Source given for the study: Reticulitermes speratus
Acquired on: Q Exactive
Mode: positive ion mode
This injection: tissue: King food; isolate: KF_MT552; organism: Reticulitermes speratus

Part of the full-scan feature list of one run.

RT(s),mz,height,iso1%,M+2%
1632,287.2048,8.1e4,-,-
1632,354.1152,5.5e4,-,-
1632,550.3223,4.8e4,-,-
1632,255.2316,4.5e4,-,-
1634,274.1648,6.2e4,-,-
1634,430.2435,4.4e4,-,-
1636,304.3073,1.2e5,-,-
1636,564.3592,8.4e4,-,-
1636,402.3580,5.6e4,-,-
1636,426.2336,4.3e4,-,-
1636,335.2218,4.1e4,-,-
1638,360.9909,7.2e4,-,-
1638,433.3314,5.5e4,-,-
1638,364.2330,4.9e4,-,-
1638,324.2017,4.5e4,-,-
1640,441.2979,4.8e4,-,-
1640,223.9884,4.0e4,-,-
1642,490.3180,4.5e4,-,-
1642,281.0998,4.1e4,-,-
1644,488.3947,1.9e5,28,-
1644,304.2005,7.1e4,-,-
1644,582.5461,5.4e4,-,-
1649,446.2911,5.0e4,-,-
1653,287.2377,7.0e4,-,-
1653,265.1325,5.1e4,-,-
1657,426.3941,8.6e4,-,-
1657,546.4882,7.4e4,-,-
1659,262.1652,5.9e4,-,-
1659,432.2227,4.4e4,-,-
1664,453.2066,9.5e4,-,-
1664,413.2664,6.2e4,-,-
1664,332.2793,4.3e4,-,-
1664,450.3945,4.0e4,-,-
1665,287.2376,6.8e4,-,-
1665,631.4813,5.4e4,-,-
1665,454.2648,3.9e4,-,-
1667,304.3118,8.5e4,-,-
1669,350.1810,5.0e4,-,-
1670,510.2913,4.2e4,-,-
1673,304.1942,1.2e5,-,-
1674,301.1264,1.2e5,-,-
1678,287.2378,7.8e4,-,-
1680,822.4821,6.7e4,-,-
1680,270.0680,4.9e4,-,-
1680,402.2125,4.4e4,-,-
1680,270.2063,4.2e4,-,-
1680,300.0246,4.2e4,-,-
1681,304.2993,1.1e5,-,-
1681,304.2818,6.3e4,-,-
1681,329.1209,4.9e4,-,-
1681,360.2383,4.5e4,-,-
1681,388.2329,4.1e4,-,-
1683,251.1432,1.1e5,-,-
1683,304.2928,5.7e4,-,-
1683,225.1022,4.7e4,-,-
1683,448.1308,4.5e4,-,-
1685,330.9659,4.6e4,-,-
1685,366.2123,4.5e4,-,-
1685,446.2750,4.3e4,-,-
1686,346.2222,4.0e4,-,-
1688,287.2774,4.9e4,-,-
1690,304.3110,1.5e5,-,-
1690,324.2016,4.5e4,-,-
1694,378.9780,1.4e5,-,-
1694,393.3153,1.1e5,-,-
1694,359.9470,5.3e4,-,-
1694,380.0166,4.4e4,-,-
1694,259.0706,4.1e4,-,-
1695,304.1896,1.5e5,19,-
1695,647.4230,1.0e5,55,-
1695,287.2371,6.3e4,-,-
1699,490.2651,4.5e4,-,-
1701,682.4602,1.6e5,47,-
1703,246.1014,1.2e5,-,-
1704,304.3029,1.3e5,-,-
1704,570.5461,6.6e4,-,-
1704,343.1736,6.6e4,-,-
1704,330.1908,4.8e4,-,-
1708,547.5200,1.0e5,37,-
1708,287.2370,7.7e4,-,-
1708,348.0714,7.1e4,-,-
1708,394.2434,6.7e4,-,-
1708,364.3575,5.6e4,-,-
1708,506.2967,5.3e4,-,-
1710,399.3468,1.5e5,22,-
1712,276.1807,4.8e4,-,-
1714,304.1887,1.5e5,-,-
1714,698.4545,1.1e5,45,-
1714,522.2912,6.1e4,-,-
1714,287.1684,4.5e4,-,-
1715,464.1271,4.1e4,-,-
1718,256.0869,2.1e5,-,-
1718,242.0348,1.7e5,-,-
1718,359.9934,1.7e5,-,-
1718,373.9628,1.5e5,-,-
1718,392.9938,1.1e5,-,-
1718,281.0998,6.5e4,-,-
1718,388.3419,6.1e4,-,-
1718,322.1857,5.3e4,-,-
1718,490.3178,4.8e4,-,-
